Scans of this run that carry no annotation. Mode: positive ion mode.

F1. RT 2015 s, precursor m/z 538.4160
0-5%: [282.1874, 431.0495, 453.0517]
5-25%: [280.9486, 283.0139, 477.4404, 478.3967, 520.3019]
25-100%: [505.1420, 521.1598]

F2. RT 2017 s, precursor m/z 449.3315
0-5%: [109.1129, 235.2886, 243.1556, 333.2117, 364.9589]
5-25%: [208.9729, 290.1691, 291.0853, 305.2190, 335.4026, 349.3408, 364.2015, 375.0521, 389.3316, 391.1231, 393.3871, 403.9063, 405.1424, 413.3770, 432.3542, 440.1131]
25-100%: [431.3515]

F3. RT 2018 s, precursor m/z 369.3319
0-5%: [95.0843]
5-25%: [109.0999, 149.0435, 324.3212]
25-100%: [327.0735]

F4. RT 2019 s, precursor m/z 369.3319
0-5%: [161.0316, 215.0869, 257.1704, 269.3079, 316.2662, 337.2436]
5-25%: [203.2452, 229.1118, 281.0995, 283.1873, 295.2563, 309.1276, 311.0791, 313.1884, 341.2862, 352.2810]
25-100%: [85.0183, 267.1927, 285.2830, 327.0869, 339.3397, 351.1978]

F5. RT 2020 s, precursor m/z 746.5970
5-25%: [219.1552, 220.2039, 547.2642, 605.5637, 728.3605, 729.4446]
25-100%: [183.9875]

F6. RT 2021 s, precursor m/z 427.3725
5-25%: [95.0842]
25-100%: [101.0583, 111.0425, 129.0528]

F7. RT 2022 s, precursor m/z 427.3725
5-25%: [128.9924, 287.1794, 409.2828]
25-100%: [269.1693]

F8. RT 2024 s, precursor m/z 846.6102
0-5%: [786.7338, 790.8195, 810.5988, 819.1284]
5-25%: [562.2339, 564.3630, 662.7146, 699.8396, 723.6824, 745.4130, 759.7570, 761.2552, 762.0219, 787.6702, 802.3755, 828.6699, 829.5769]
25-100%: [661.7328]

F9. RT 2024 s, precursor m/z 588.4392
5-25%: [101.0584, 111.0425, 129.0528, 201.1090]
25-100%: [313.2327]

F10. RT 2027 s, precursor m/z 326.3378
0-5%: [186.0814]
5-25%: [181.0594, 192.0573, 197.0675, 224.9782, 230.2287, 233.2711, 237.2933, 241.1995, 247.2565, 253.1950, 257.2479, 281.2124, 284.1667, 290.1106, 291.3001, 296.0150, 298.2522, 318.1535]
25-100%: [183.0587, 251.0610, 266.0554, 267.0905, 308.2624, 309.2566]

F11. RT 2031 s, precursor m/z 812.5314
0-5%: [546.2812, 641.4943, 740.2914]
5-25%: [184.1125, 454.2972, 528.2260, 724.8044, 727.2491, 752.5365, 753.5809, 756.6693, 768.0649, 794.8147, 795.6667]
25-100%: [208.0292, 605.6367, 627.6151, 714.7852, 725.5938]

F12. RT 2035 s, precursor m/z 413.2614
0-5%: [357.2170, 371.2007, 394.4243]
5-25%: [129.0655, 171.0554, 189.0164, 273.2471, 302.2024, 313.2705, 329.2589, 353.2757, 355.1384, 396.2643, 404.4597]
25-100%: [255.1008, 269.1454, 301.1032, 395.4012]

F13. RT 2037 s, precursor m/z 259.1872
25-100%: [95.8814, 156.9577, 169.9706, 201.7803, 217.0153]

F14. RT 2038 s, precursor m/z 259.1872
0-5%: [155.1365]
5-25%: [163.0251, 166.9995, 173.1109, 185.1196, 203.2002, 217.0708]
25-100%: [129.0063, 147.0719, 241.1769]

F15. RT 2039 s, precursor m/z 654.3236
0-5%: [567.7545, 568.9233]
5-25%: [636.4081]
25-100%: [637.3724]

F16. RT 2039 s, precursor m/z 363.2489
5-25%: [95.0844, 107.9653, 109.0997, 136.1827, 168.0836, 231.8705, 255.9910, 271.9600, 278.0301, 307.1039, 324.2125, 332.8434]
25-100%: [149.0213, 322.8483]

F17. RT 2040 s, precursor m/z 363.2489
0-5%: [177.1861, 305.1407]
5-25%: [149.0677, 265.1151, 303.1904, 317.1265, 320.6926, 346.3780]
25-100%: [247.0744, 345.2613]

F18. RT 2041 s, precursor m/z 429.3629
5-25%: [318.9171, 341.0143, 359.0239, 361.9590, 370.9571, 371.9539]
25-100%: [98.9829, 208.9500]

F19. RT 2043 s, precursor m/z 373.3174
0-5%: [111.1141]
5-25%: [129.0534, 130.0816, 131.0148, 147.1778, 148.0809, 149.0632, 241.2088, 242.1783, 243.2408, 259.3149, 355.3138, 357.2142]
25-100%: [260.2108, 261.1860]

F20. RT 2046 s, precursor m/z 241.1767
0-5%: [113.0192, 153.0734]
5-25%: [81.1061, 129.0337, 135.1454, 139.0559, 143.1127, 177.1952, 180.8891, 183.1556, 197.1446, 209.1151, 213.1541, 224.1578]
25-100%: [205.1792, 223.2294]

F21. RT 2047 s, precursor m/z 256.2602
0-5%: [164.1562]
5-25%: [111.1043, 186.1668, 196.1110, 197.0828, 198.1463, 214.9556, 229.0315]
25-100%: [220.2619, 238.2726, 239.1484]

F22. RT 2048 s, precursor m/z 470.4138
0-5%: [113.9852, 299.3222, 326.0370, 400.2129, 414.4420, 421.4946, 425.7120]
5-25%: [230.9967, 266.0693, 273.1514, 298.1362, 309.1142, 316.2668, 342.3852, 363.0098, 370.8972, 376.2012, 383.8111, 389.2477, 407.3727, 410.2672, 411.1718, 413.1065, 428.4674, 433.9477, 434.9624, 454.0645, 460.8636]
25-100%: [100.0867, 385.2696, 412.1619, 424.9579, 452.2745, 453.2555]

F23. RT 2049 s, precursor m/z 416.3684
0-5%: [129.0530]
25-100%: [119.0839, 296.3272]

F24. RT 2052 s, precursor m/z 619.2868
0-5%: [473.2758]
5-25%: [361.1761, 417.2377, 507.2854]
25-100%: [563.2787, 589.3298]

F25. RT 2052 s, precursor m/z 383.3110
0-5%: [125.1314, 137.1305, 151.1457, 164.9173, 165.1607, 193.1915, 247.2392, 249.2545, 285.2748, 294.9470, 323.2241, 327.0768, 365.3122]
5-25%: [95.0844, 97.1000, 109.0998, 111.1154, 123.1152, 267.2648]
25-100%: [383.3085]

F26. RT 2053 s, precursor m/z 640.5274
0-5%: [111.1154, 584.2471]
5-25%: [97.0996, 117.0894, 159.0777]
25-100%: [133.0841, 177.1094]

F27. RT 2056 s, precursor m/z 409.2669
0-5%: [179.2243, 237.1418, 281.1988, 364.6700]
5-25%: [183.0997, 223.1284, 238.2319, 335.3928, 346.0526, 349.0247, 351.2137, 353.3144, 363.3474, 366.6503, 373.3607, 374.3058, 401.2420]
25-100%: [320.3137, 391.3635, 392.3332]

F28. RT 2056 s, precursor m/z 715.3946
5-25%: [547.2092]
25-100%: [603.2707, 659.3321, 715.3947]

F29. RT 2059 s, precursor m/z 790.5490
0-5%: [315.2867]
5-25%: [313.2523, 513.5518, 591.4174, 692.8733, 772.6226, 773.8141]
25-100%: [605.6467, 731.6383]

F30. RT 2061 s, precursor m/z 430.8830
0-5%: [175.1497]
5-25%: [156.1359, 210.9471, 298.2781, 311.2902, 320.9152]
25-100%: [98.9830, 174.1465, 208.9503, 297.2747]

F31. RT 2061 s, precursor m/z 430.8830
5-25%: [174.1422, 208.9278, 298.2974, 311.3580, 412.4299]
25-100%: [297.2727, 318.9397, 320.9016]

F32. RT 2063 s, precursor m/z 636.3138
5-25%: [249.0535, 251.0388, 279.1611, 298.6804, 303.9944, 305.2317, 344.2153, 354.8838, 391.3107, 424.1673, 449.0833, 455.9654, 493.1071, 516.4654, 523.5341, 533.4370, 538.3256, 540.0510, 549.3577, 553.0474, 562.2302, 574.1443, 576.3137, 577.4743, 578.5297, 592.0153, 600.7759, 601.5967, 604.5950, 605.2577, 609.7053, 612.9166, 626.7427]
25-100%: [551.0596, 618.4665, 619.4229]

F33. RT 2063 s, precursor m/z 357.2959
0-5%: [298.8427]
5-25%: [115.0374, 227.9221, 237.9174, 276.8117, 287.0025]
25-100%: [267.9640, 316.8537, 326.8488]

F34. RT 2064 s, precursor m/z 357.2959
0-5%: [254.1790, 283.3164, 313.1103]
5-25%: [133.0352, 227.1949, 247.1028, 265.3240, 296.7954, 325.2454, 340.1644, 348.7997]
25-100%: [115.0845, 245.1011, 339.2766]

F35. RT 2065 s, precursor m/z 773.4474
5-25%: [185.0548, 207.1713, 344.0227, 369.0443, 371.0718, 457.4890, 545.2302, 566.9165, 598.0447, 603.5633, 632.6746, 641.4437, 643.3732, 659.7488, 669.1555, 681.3855, 687.5043, 699.6284, 709.6301, 714.5759, 716.2119, 737.5813, 738.5607, 741.3723, 743.4567, 750.2975, 751.8569]
25-100%: [184.0900, 599.7989, 688.5061, 713.3412, 715.5604, 717.5221, 729.4757, 755.4873, 756.7906]

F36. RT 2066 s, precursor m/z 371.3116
0-5%: [285.0060, 329.0027]
5-25%: [116.9665, 147.0631, 268.9460, 310.9927]
25-100%: [101.0585, 111.0426, 129.0529, 195.0332]

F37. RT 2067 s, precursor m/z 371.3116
5-25%: [128.9732, 146.9937, 355.0827]
25-100%: [241.1135, 259.1415]

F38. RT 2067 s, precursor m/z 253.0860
0-5%: [121.0994, 135.1151]
5-25%: [95.0842, 109.0998, 123.1146, 126.9356, 132.9611, 138.9908, 150.9537, 192.9998, 196.1674, 211.0280, 235.1637, 235.2014, 239.9153]
25-100%: [108.9251, 116.9664, 168.9815, 195.0328, 229.9199]

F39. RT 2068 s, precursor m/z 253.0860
0-5%: [207.1894]
5-25%: [168.9152, 179.1418, 195.9881, 197.2112, 217.1854]
25-100%: [59.0733, 192.9707, 194.9842, 211.0995, 235.1985]

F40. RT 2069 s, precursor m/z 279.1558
5-25%: [149.0033, 165.1633, 167.0479, 233.1745, 243.2268]
25-100%: [204.9908, 261.2501]

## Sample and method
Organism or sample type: Homo sapiens
Mass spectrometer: LTQ Orbitrap Velos
Extract: MPLEx chloroform/methanol, organic phase (lipids)
Time: 0 h
Method: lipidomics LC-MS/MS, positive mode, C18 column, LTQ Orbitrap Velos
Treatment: pandemic H1N1 influenza virus (Cal04)
Material: cultured lung cells, lipid extract
Strain: Calu-3
Project: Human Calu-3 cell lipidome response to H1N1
